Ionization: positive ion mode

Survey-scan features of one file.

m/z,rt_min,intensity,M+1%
279.121,2.74,7.0e1,-
158.082,2.75,2.6e1,-
516.190,2.77,3.0e1,-
159.028,2.78,3.7e1,-
330.983,2.78,2.9e1,-
223.106,2.79,1.7e1,-
449.203,2.81,2.0e1,-
130.970,2.82,4.7e1,-
111.026,2.82,1.8e1,-
158.004,2.82,3.4e1,-
259.029,2.84,4.7e1,-
275.005,2.84,1.2e1,-
130.008,2.84,1.2e1,-
132.103,2.86,4.9e1,-
157.139,2.86,1.3e1,-
128.956,2.88,3.8e1,-
111.023,2.88,2.0e1,-
231.164,2.89,7.5e1,-
344.170,2.89,1.5e1,-
235.142,2.90,4.9e1,-
347.179,2.90,3.0e1,-
116.072,2.91,1.3e1,-
247.123,2.92,4.6e1,-
335.095,2.93,5.3e1,-
261.140,2.93,2.7e1,-
135.104,2.93,2.4e1,-
130.011,2.96,1.6e1,-
115.969,2.96,1.5e1,-
185.159,2.96,1.2e1,-
229.151,2.97,4.8e1,-
518.220,2.97,2.7e1,-
112.022,2.97,1.3e1,-
128.953,3.01,3.5e1,-
136.060,3.03,1.3e1,-
154.992,3.05,1.2e1,-
916.138,3.07,2.4e1,62
102.018,3.07,1.4e1,-
111.023,3.09,1.9e1,-
158.001,3.10,3.5e1,-
274.163,3.10,2.8e1,-
